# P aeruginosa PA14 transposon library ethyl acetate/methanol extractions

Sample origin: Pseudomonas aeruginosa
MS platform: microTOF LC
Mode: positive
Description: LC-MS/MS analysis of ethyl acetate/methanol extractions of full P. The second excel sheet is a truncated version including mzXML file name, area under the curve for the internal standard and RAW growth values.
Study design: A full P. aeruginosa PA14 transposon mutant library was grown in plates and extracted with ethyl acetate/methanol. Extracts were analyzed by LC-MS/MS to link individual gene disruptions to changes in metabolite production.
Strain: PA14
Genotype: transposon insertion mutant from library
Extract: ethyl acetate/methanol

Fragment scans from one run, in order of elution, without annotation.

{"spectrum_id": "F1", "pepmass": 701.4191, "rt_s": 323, "m_z": [169.0452,187.0737,227.0144,239.1677,287.0920,315.1086,316.1074,333.1134,362.9285,363.2564,385.2193,399.2002,409.2885,410.2920,537.3865,555.3394,556.3304,701.4089], "h": [83,67,65,150,75,668,67,119,75,104,67,72,360,181,72,150,75,999]}

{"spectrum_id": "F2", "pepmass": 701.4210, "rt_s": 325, "m_z": [211.1345,239.1687,263.0481,306.1354,315.1080,316.1120,362.2366,409.1738,409.2938,410.3000,419.1874,500.5257,503.2481,531.2816,532.2714,555.3478,556.3571,597.3660], "h": [194,182,79,67,609,138,70,77,999,179,55,64,330,64,73,252,85,61]}

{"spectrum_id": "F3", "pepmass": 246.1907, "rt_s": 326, "m_z": [145.0546,159.0674,173.0747,216.1356,217.1459,230.1599,231.1680,232.1716,244.1792,246.1873], "h": [54,88,93,96,60,278,109,54,65,999]}

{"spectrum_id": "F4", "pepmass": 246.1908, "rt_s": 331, "m_z": [93.0703,120.0793,172.0781,175.0929,200.1082,216.1400,230.1593,231.1647,232.0587,243.0471,244.1669], "h": [111,217,111,227,146,333,999,242,91,106,96]}

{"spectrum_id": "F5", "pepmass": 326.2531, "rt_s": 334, "m_z": [119.0826,159.0672,160.0637,167.0733,172.0799,173.0830,184.0780,185.0825,195.1176,202.0968,203.0948,221.1180,261.1802,271.1102], "h": [337,806,385,241,325,650,999,385,373,337,241,229,253,241]}

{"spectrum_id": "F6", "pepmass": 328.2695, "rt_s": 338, "m_z": [159.0683,172.0785,173.0863,184.0766,185.0797,189.0143,221.0995,227.0862,264.1247,271.1316,300.0769,321.9594,326.1473,326.2478,326.3721,328.2669], "h": [87,104,92,185,131,52,69,77,54,67,49,77,79,687,163,999]}

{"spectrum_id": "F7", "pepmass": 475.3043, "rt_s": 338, "m_z": [175.0124,210.0388,211.1117,251.0507,252.0414,253.0556,260.1721,307.1100,334.9777,363.1726,364.1863,392.1892,420.2155,459.3706], "h": [54,153,111,551,245,100,73,586,122,999,88,77,96,103]}

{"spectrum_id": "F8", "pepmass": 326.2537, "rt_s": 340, "m_z": [159.0695,169.0815,171.0348,172.0752,173.0832,184.0798,185.0873,186.0937,190.0321,198.0940,201.1016,203.0587,237.1121,245.0988,255.2300,267.1788,326.2490], "h": [103,52,41,116,54,262,132,50,80,72,70,47,62,50,45,43,999]}

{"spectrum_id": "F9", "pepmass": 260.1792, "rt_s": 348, "m_z": [146.0701,147.0578,160.0637,175.0657,188.1131,217.1466,230.1566,244.1709,245.1740], "h": [135,186,176,336,104,124,114,999,528]}

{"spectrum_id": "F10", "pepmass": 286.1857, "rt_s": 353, "m_z": [128.0513,146.0583,172.0784,175.0677,184.0869,186.0571,187.0652,188.0721,189.0844], "h": [314,132,239,752,231,999,182,570,297]}

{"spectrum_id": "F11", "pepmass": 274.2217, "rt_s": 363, "m_z": [144.9548,150.8692,158.0536,159.0649,160.0874,175.0677,186.0811,188.0863,203.1403,244.1674,258.1880,259.1924,272.2028], "h": [436,281,450,464,436,310,394,324,492,352,971,647,999]}

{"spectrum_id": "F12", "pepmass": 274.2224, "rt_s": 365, "m_z": [129.0556,181.0466,200.0723,217.1458,231.0851,244.1646,245.1783,258.1908,259.1949,272.1956], "h": [261,184,208,192,200,361,208,999,753,492]}

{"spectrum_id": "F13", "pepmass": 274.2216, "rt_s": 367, "m_z": [101.0626,146.0928,159.0661,175.0846,188.1387,203.1222,229.1513,230.1559,230.2333,231.1782,244.1799,245.1684,257.1273,258.1857,259.1926,271.7719,272.2025,274.2187], "h": [76,41,67,42,48,44,42,90,67,58,46,49,46,491,265,42,127,999]}

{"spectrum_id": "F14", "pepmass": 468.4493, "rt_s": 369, "m_z": [267.2722,274.2255,309.7030,311.2963,312.3024,328.3173,329.3199,330.3154,366.3360,368.1399,368.3541,369.3559,369.7966,370.3574,394.3752,396.3522,468.4428], "h": [75,96,59,406,148,87,49,45,77,35,999,204,80,61,52,56,281]}

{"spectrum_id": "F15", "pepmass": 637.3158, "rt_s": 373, "m_z": [133.1055,144.0813,147.1169,175.0170,231.0850,283.1142,288.9199,311.2980,337.0285,338.0237,393.0826,417.2541,487.1405,525.1861,526.1935,581.2454,582.2557,637.3063], "h": [100,125,310,88,91,94,100,83,675,145,897,102,83,396,140,999,441,199]}

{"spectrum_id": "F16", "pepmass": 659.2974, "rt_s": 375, "m_z": [147.1194,327.0689,371.2452,495.2526,551.3386,552.3542,582.2651,583.2284,584.2601,623.4114,657.4421], "h": [500,650,599,650,675,550,725,999,525,599,475]}

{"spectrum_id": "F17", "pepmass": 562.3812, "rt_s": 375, "m_z": [89.0624,110.0853,177.1148,181.1670,232.1622,300.2094,377.2378,379.2087,394.1862,428.3027,455.3223,559.3868,560.3844], "h": [828,685,999,628,542,685,571,770,828,599,685,971,457]}

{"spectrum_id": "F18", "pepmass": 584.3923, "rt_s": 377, "m_z": [102.0713,131.0767,185.0916,258.1406,265.1825,311.2937,333.1838,347.2795,368.3478,369.3442,375.2104,385.2151,437.3169,441.3144,498.4041,547.1090,548.7651,584.3843], "h": [46,56,40,40,35,40,45,46,92,83,38,59,91,43,40,46,38,999]}

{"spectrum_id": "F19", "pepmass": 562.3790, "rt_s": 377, "m_z": [133.0838,144.0765,177.1064,222.1434,252.1643,261.1499,285.1841,333.1954,354.1790,363.3056,410.0861,432.0706,443.2983,519.3959,560.3979], "h": [555,740,370,444,999,500,537,389,481,481,574,444,370,389,352]}

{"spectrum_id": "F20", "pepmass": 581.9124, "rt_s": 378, "m_z": [144.0816,197.0728,219.1798,252.1542,261.1293,301.1380,311.2874,313.2021,350.3866,366.9961,368.3492,418.0627,429.2796,447.2930,471.3330,507.2799,525.3395,557.4745], "h": [214,244,191,244,198,191,244,214,290,214,999,221,259,168,221,198,168,206]}

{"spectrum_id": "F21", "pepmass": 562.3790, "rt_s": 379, "m_z": [143.0962,163.1534,164.1534,177.1147,181.1525,192.1820,197.0815,282.1136,287.1678,289.2020,326.2738,371.1540,377.2251,427.3137,518.3500,523.4124,559.4005,560.4244], "h": [999,738,500,571,595,714,690,642,452,476,761,476,452,476,476,976,881,952]}

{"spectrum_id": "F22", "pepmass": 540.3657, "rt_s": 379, "m_z": [89.0623,175.0341,230.2141,239.0397,240.1051,288.1948,400.9981,433.2103,435.9342,467.4658,470.4887,478.2628,482.7478,485.3561,497.2658,501.3677,537.3867], "h": [892,783,999,540,513,540,513,702,729,621,999,837,946,594,540,729,810]}

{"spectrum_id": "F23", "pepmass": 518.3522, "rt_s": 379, "m_z": [159.0811,178.1086,179.1393,219.1702,259.0423,437.6927,481.2784,515.3939,518.3487], "h": [85,72,107,111,68,75,81,140,999]}

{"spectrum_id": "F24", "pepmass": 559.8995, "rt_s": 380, "m_z": [111.0436,144.0738,159.0650,163.1505,166.0946,177.1147,181.1669,188.1039,222.1431,273.2346,275.1027,301.2040,360.1829,397.9025,415.0182,422.4264,438.2929,460.4366], "h": [692,596,557,538,634,365,403,749,480,634,519,999,500,442,423,519,500,615]}

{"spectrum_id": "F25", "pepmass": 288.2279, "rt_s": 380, "m_z": [92.9905,132.0489,133.1057,147.0652,174.0657,175.0635,186.0586,187.0619,188.0715,232.1621,253.9079,257.1684,258.1844,272.2025,273.2065,274.2125,286.1828,288.2241], "h": [55,55,52,93,57,227,105,54,71,38,49,46,72,197,209,47,223,999]}

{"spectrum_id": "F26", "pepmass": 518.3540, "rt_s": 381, "m_z": [193.1909,278.2731,286.1753,300.1655,349.1946,371.3437,377.2133,485.3287,498.3705,515.3772,516.4001], "h": [599,714,999,885,742,885,885,657,457,371,828]}

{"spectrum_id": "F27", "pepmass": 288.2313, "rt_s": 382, "m_z": [97.0977,159.0733,175.0636,176.0675,186.0566,187.0600,188.0780,200.1052,201.0838,202.0848,230.1781,244.1720,258.1839,270.1986,272.2036,273.2054,286.1813,288.2329], "h": [52,52,205,43,181,77,30,38,44,45,40,36,78,35,231,148,222,999]}

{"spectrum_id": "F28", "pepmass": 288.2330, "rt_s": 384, "m_z": [130.0643,147.0886,174.0574,175.0609,176.0730,183.0766,186.0509,188.0726,200.0668,202.0973,214.0951,247.1890,257.1686,258.1869,259.1901,272.2020,273.2079,286.1808], "h": [120,131,256,539,220,131,837,324,152,178,167,183,188,220,173,403,319,999]}

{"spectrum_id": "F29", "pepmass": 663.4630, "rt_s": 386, "m_z": [251.0519,301.2151,307.1118,327.0768,363.1716,383.1430,384.1447,439.2014,440.2081,441.2179,495.2643,496.2692,551.3264,552.3314,554.3331,569.3502,607.3912,608.3951], "h": [64,75,165,246,79,773,169,870,275,114,999,521,939,332,77,68,307,180]}

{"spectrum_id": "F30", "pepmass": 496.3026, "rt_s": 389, "m_z": [116.0558,172.1118,187.1174,189.1807,191.1495,255.1485,256.1268,273.1819,285.0331,289.1478,321.2505,352.1542,356.3530,423.4031], "h": [494,999,265,289,265,361,313,229,229,445,265,241,289,313]}

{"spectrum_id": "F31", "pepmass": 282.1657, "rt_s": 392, "m_z": [85.0953,120.0584,124.0864,135.0836,156.0912,163.1422,172.1702,180.0787,182.0858,183.0616,198.0902,210.1216,226.0979,227.1007,238.1178,239.1084,266.1272,282.1636], "h": [116,270,88,95,102,84,77,91,137,109,154,98,999,91,105,98,112,568]}

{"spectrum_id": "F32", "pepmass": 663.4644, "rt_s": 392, "m_z": [289.0933,307.1081,327.0837,383.1372,439.1990,440.2073,441.2099,495.2665,496.2687,497.2804,499.8269,551.3226,552.3311,607.3845,608.3834,609.4001,661.4948,663.4601], "h": [70,109,199,231,758,165,80,999,172,83,71,786,228,155,211,71,177,160]}

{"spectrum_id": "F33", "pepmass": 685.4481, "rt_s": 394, "m_z": [71.0847,117.0879,283.2815,301.1484,350.3978,354.2982,355.2947,383.1404,384.1392,441.2242,464.1913,496.2522,552.3345,553.3574,607.3619,608.3863,683.1233,685.4379], "h": [12,9,9,11,20,13,20,11,9,9,13,25,14,8,10,7,8,999]}

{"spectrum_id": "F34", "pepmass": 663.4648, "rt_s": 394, "m_z": [300.2531,327.0786,328.0793,357.2919,383.1415,384.1467,439.2054,440.2078,459.2470,495.2633,496.2742,497.2761,551.3264,552.3297,553.3248,607.3903,608.3859,661.4909], "h": [46,48,57,44,462,108,636,235,51,999,437,59,691,290,137,449,92,116]}

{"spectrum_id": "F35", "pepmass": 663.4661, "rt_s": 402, "m_z": [147.1197,307.1103,327.0795,328.0903,363.1725,383.1427,384.1446,439.2045,440.2078,441.2217,495.2663,496.2700,497.2632,551.3293,552.3340,553.3337,607.3874,608.3906], "h": [30,61,90,33,68,362,48,809,203,25,999,258,28,659,208,47,226,116]}

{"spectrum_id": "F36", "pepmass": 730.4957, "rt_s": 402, "m_z": [133.0983,144.0814,393.2389,399.8246,509.3256,509.6507,551.3832,565.5087,665.4091,685.4388,686.4384,687.4415,688.4459,689.1285,689.4464,691.9088,692.9319,704.4419], "h": [15,21,14,15,39,45,13,22,15,349,999,324,85,13,17,18,13,40]}

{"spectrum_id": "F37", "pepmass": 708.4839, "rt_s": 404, "m_z": [80.0570,133.0836,144.0967,166.0913,183.2144,202.1061,232.1232,301.1376,333.1950,376.3058,376.8119,377.2994,495.2670,551.3361,552.3345,607.3917,657.5242,663.4503], "h": [405,329,455,936,367,291,354,380,443,291,721,367,961,999,531,810,582,658]}

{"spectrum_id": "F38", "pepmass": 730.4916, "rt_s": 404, "m_z": [85.1013,133.0836,221.1373,305.2217,354.2985,362.3096,495.2637,509.3266,509.6652,510.0307,551.2758,685.4355,686.4396,686.7284,687.4391,687.6832,688.4430,730.4943], "h": [19,15,28,18,18,16,18,18,20,21,17,397,999,25,361,18,61,39]}

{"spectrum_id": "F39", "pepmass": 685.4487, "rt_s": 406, "m_z": [89.0562,144.0737,166.0862,188.1038,419.2357,440.1921,469.3416,495.2634,496.2706,497.2776,498.2801,551.3236,552.3348,553.3179,620.9622,631.4573,676.9180,685.4388], "h": [11,6,6,7,6,6,6,7,6,6,6,14,6,8,7,6,6,999]}

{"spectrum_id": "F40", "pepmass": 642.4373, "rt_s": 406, "m_z": [177.1098,221.1371,239.1479,254.2938,283.2601,315.1448,385.2394,421.2479,429.2921,471.0969,529.3785,560.3365,570.3083,639.4054], "h": [871,717,692,512,999,589,615,666,487,794,897,948,512,564]}

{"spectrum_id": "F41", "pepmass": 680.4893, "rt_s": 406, "m_z": [252.1031,307.1129,383.1457,385.1644,439.2021,440.1963,495.2678,496.2752,551.3282,552.3322,578.3123,607.3896,608.3946,609.4216,643.4138,663.4666,664.4766,677.3492], "h": [73,151,305,75,784,195,999,375,987,354,113,584,511,75,87,75,119,75]}

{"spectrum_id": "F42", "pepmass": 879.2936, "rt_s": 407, "m_z": [116.0513,128.1449,172.1166,208.0756,213.0677,216.1685,217.1042,218.1067,286.0387,395.1525,439.1337,471.1055,472.1080,473.1031,474.1012,475.1026,491.9073,543.3723], "h": [154,36,231,32,26,27,121,70,63,26,26,999,301,375,158,30,38,30]}

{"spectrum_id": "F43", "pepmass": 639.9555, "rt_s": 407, "m_z": [89.0562,90.0696,138.1306,144.0770,166.0945,177.1230,221.1466,267.1786,284.2802,307.1734,311.3094,377.2373,485.3558,489.2956,497.2655,497.9764], "h": [904,642,500,999,904,571,761,500,452,595,714,476,500,523,500,476]}

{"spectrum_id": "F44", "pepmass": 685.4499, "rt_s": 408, "m_z": [308.1122,359.0287,364.1921,426.2333,439.1948,440.2061,496.2683,497.2846,498.2715,552.3282,553.3486,574.5778,607.3773,609.3840,637.6382,643.4294,682.0731,683.1213], "h": [367,402,287,402,459,734,597,608,390,562,321,723,517,999,551,298,367,562]}

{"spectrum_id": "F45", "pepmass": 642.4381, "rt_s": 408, "m_z": [102.0646,144.0736,166.0943,344.2090,387.3814,399.2762,421.2475,463.2165,500.2259,501.3384,509.3192,530.3757,573.3715,593.3220,598.4098,620.4377], "h": [969,646,881,588,764,735,646,676,764,617,617,558,558,705,999,999]}

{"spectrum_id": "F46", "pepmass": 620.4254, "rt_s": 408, "m_z": [133.0948,144.0736,145.0852,177.1144,178.1168,188.1036,199.0727,236.1508,242.9617,271.1626,310.1968,462.8874,471.3041,577.3312,578.3271,595.3265,611.3108,613.3297], "h": [618,744,636,854,999,654,472,490,472,563,400,545,490,726,690,581,418,436]}

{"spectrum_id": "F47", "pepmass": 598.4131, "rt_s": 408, "m_z": [89.0562,111.1174,175.0929,177.1229,324.1469,327.2296,371.2690,378.2032,421.2344,422.4519,483.1252,515.3786,595.5203,596.2902], "h": [609,731,536,487,926,609,999,512,512,536,804,512,585,780]}

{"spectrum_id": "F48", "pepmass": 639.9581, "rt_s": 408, "m_z": [89.0622,166.0943,197.0634,199.0907,283.2599,301.1593,311.2979,333.1893,397.3935,414.2777,421.2408,457.3092,499.3709,515.3497,529.3781,603.4409,631.3607], "h": [441,999,233,216,250,200,200,241,258,200,133,283,175,191,200,166,225]}

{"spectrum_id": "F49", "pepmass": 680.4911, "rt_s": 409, "m_z": [147.1191,148.1181,327.0750,348.7888,383.1407,439.0896,439.1986,440.2086,495.2642,496.2696,497.2730,517.7689,551.3295,552.3350,607.3857,608.3894,663.4554,664.4417], "h": [121,90,110,90,316,90,737,367,999,384,102,99,810,435,779,494,302,87]}

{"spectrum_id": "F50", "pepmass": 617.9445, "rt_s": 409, "m_z": [71.0901,99.1113,144.0736,169.2056,177.1059,188.0949,210.1123,241.9751,243.1266,350.9109,368.2416,377.2246,407.1989,438.2256,443.2971,466.0330,513.3900,544.3678], "h": [704,590,999,681,704,999,840,704,681,885,545,613,726,590,590,795,681,636]}

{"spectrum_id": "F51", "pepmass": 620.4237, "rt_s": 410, "m_z": [89.0561,91.8812,113.0608,133.0908,177.1144,178.1168,347.1479,409.1304,410.1624,412.1528,419.2222,420.2277,421.2375,443.2837,457.3129,472.3008,523.2894,618.4387], "h": [999,255,436,510,298,255,298,436,266,287,425,298,595,266,393,404,266,276]}

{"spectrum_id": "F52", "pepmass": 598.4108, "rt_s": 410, "m_z": [89.0561,90.0514,133.0908,166.1189,175.0928,177.1080,178.1083,179.1219,188.1036,309.1984,362.9402,391.2044,392.7313,419.2353,485.3517,499.3566,555.3680,596.2994], "h": [434,342,381,684,394,276,447,289,999,263,355,302,329,394,342,355,408,776]}

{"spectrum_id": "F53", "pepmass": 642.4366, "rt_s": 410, "m_z": [166.0962,177.1116,199.0997,265.1610,309.2096,366.1042,471.0965,514.3951,524.2868,569.3188,598.3941], "h": [999,183,175,198,206,366,252,153,183,153,236]}

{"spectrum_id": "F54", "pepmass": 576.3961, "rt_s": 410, "m_z": [100.0208,131.0763,133.0834,177.1059,305.0877,323.1034,323.2294,359.2219,377.1998,392.2262,395.2110,418.1658,421.2475,435.2418,513.9759,537.3267,573.3930,576.3876], "h": [57,29,25,25,21,24,21,21,27,41,21,23,29,21,27,23,22,999]}

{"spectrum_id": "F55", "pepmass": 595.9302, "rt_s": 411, "m_z": [71.0793,89.0537,117.0878,133.0908,144.0788,177.1144,178.1168,188.1036,219.1226,221.1574,333.1907,357.2314,377.2105,420.2277,428.3087,501.3383,502.3236,567.2979], "h": [481,703,555,407,500,999,462,962,537,462,426,426,555,426,444,444,389,462]}

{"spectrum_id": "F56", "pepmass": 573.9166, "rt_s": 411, "m_z": [89.0561,116.0144,131.0690,135.1058,147.1191,177.1059,203.1038,221.1274,333.1829,357.1953,377.1998,419.2222,421.2213,445.1913,487.1966,521.2992,526.2735,543.2946], "h": [890,456,608,500,608,478,565,456,803,608,717,543,543,543,934,999,782,543]}

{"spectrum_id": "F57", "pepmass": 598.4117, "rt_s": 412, "m_z": [89.0622,145.0852,203.1220,221.1558,287.1393,303.1313,375.1970,378.2279,391.1918,423.2776,444.2772,463.2301,467.6718,545.3645,590.6700,596.2894,596.4311,596.7661], "h": [627,999,464,488,627,743,790,511,651,627,720,743,558,511,836,883,488,581]}

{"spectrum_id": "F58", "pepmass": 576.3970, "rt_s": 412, "m_z": [69.0308,89.0561,120.0723,133.0834,144.0779,150.1340,165.0854,166.0943,221.1464,342.1308,348.1581,413.2793,414.2906,421.2343,465.2489,526.5367,569.3187,571.8004], "h": [924,799,750,750,999,874,874,624,699,725,799,575,599,674,899,650,750,949]}

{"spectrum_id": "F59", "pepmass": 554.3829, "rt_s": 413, "m_z": [111.0434,140.0850,146.0927,175.0928,177.1144,181.1237,217.1457,283.1848,313.1900,325.1919,391.1918,397.2917,407.1731,413.2534,548.1814,551.3646,551.8586], "h": [864,918,918,999,648,594,513,621,513,621,513,783,513,648,783,783,540]}

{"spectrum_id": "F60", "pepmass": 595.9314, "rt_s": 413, "m_z": [89.0561,144.0735,177.1095,239.1477,289.1798,290.1670,377.2181,378.2031,418.2570,442.2241,483.2652,487.3091,520.2228,551.3198,555.1727,585.7850,593.3530], "h": [709,967,967,741,644,644,999,644,870,644,677,612,870,741,774,741,644]}

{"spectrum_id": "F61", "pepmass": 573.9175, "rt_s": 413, "m_z": [144.0812,166.0943,177.1229,188.1036,267.2721,284.1187,285.3052,305.1656,333.1847,335.2803,377.2245,421.2253,445.5006,465.3314,538.3910,539.7377,551.3347,552.5926], "h": [895,666,583,999,500,999,583,562,645,520,500,500,645,645,603,999,603,749]}

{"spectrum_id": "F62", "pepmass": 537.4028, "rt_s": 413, "m_z": [97.0660,209.1248,353.3388,369.2499,535.3487,537.3950], "h": [91,61,67,83,72,999]}

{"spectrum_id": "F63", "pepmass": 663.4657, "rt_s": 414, "m_z": [307.1031,327.0782,328.0824,363.1717,383.1399,384.1470,439.2023,440.2042,441.2091,495.2654,496.2667,497.2738,551.3290,552.3297,553.3328,607.3942,608.3932,609.3973], "h": [39,124,37,24,398,65,596,125,23,999,271,41,677,230,53,234,102,25]}

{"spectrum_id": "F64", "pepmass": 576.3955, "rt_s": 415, "m_z": [117.0947,177.1144,209.0603,240.9591,289.1690,376.3831,377.2121,379.1706,429.2784,451.3688,525.2851,569.3947,569.9119,574.4026,576.3873], "h": [28,28,48,25,24,37,37,28,24,27,37,27,41,22,999]}

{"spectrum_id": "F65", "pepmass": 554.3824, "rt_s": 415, "m_z": [143.0654,166.1025,211.2409,216.1325,221.1369,229.1511,274.1410,287.1457,289.1690,290.1561,313.1699,334.1841,349.1459,421.2343,433.7935,443.2970,551.3395], "h": [508,578,438,421,561,526,350,473,771,368,403,491,719,999,666,368,403]}

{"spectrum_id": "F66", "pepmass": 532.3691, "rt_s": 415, "m_z": [133.1128,143.0121,244.1214,251.2029,260.2435,333.1828,414.3944,507.2784,529.3875,530.4343,532.3618], "h": [46,50,44,48,55,52,78,42,29,46,999]}

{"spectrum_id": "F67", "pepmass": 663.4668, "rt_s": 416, "m_z": [147.1201,251.0475,307.1154,327.0781,363.1767,383.1431,384.1426,439.2043,440.2061,441.2057,495.2674,496.2684,497.2739,551.3290,552.3317,553.3404,607.3906,608.3923], "h": [23,32,42,78,22,422,65,532,152,21,999,268,56,807,222,32,312,97]}

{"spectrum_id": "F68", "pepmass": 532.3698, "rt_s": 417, "m_z": [89.0622,143.0122,215.1779,271.1522,525.2800,532.3624], "h": [91,51,47,51,106,999]}

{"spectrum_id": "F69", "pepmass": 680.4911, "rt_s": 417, "m_z": [327.1063,383.1413,384.1486,385.1455,439.2017,440.2045,442.2244,495.2669,496.2689,551.3223,552.3298,607.3931,608.4001,610.3974,623.5696,643.3085,663.4462,664.4446], "h": [54,272,72,50,493,133,70,999,481,613,301,705,226,104,52,62,309,124]}

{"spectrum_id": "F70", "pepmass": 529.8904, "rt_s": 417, "m_z": [111.1241,237.0333,245.2183,384.1642,527.4150], "h": [736,500,999,579,552]}

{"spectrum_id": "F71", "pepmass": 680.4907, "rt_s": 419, "m_z": [348.2769,363.1587,383.1344,439.0828,439.2046,440.1985,495.2638,496.2704,496.8101,497.2554,551.3233,552.3323,553.3337,607.3885,608.3873,609.3914,663.4469,664.4498], "h": [84,60,108,77,630,252,999,214,97,166,700,148,99,692,228,73,232,95]}

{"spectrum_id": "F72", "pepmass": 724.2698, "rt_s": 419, "m_z": [439.2003,440.2097,495.2651,496.2628,551.3250,552.3307,553.3342,607.3900,608.3867,663.4631,667.1962,669.1931,683.2299,684.2390,685.2268,685.4359,686.2271,686.4376], "h": [38,18,56,25,47,21,17,52,13,12,20,13,105,51,32,999,12,246]}

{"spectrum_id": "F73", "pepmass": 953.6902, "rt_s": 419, "m_z": [89.0561,111.1173,133.0834,285.2047,286.1808,286.6952,287.1871,288.1960,289.2015,290.8370,296.2790,309.1983,330.2921,495.2769,515.4507,547.3309,551.3944,888.9822], "h": [120,70,52,65,252,35,452,999,325,47,90,52,77,50,50,50,55,77]}

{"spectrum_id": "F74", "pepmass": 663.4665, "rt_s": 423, "m_z": [307.1132,327.0814,328.0824,363.1825,383.1411,384.1465,439.2039,440.2040,495.2647,496.2684,497.2716,551.3293,552.3354,553.3358,607.3913,608.3962,609.3996,663.4568], "h": [30,102,24,22,327,36,378,102,999,205,47,526,215,33,225,113,27,32]}
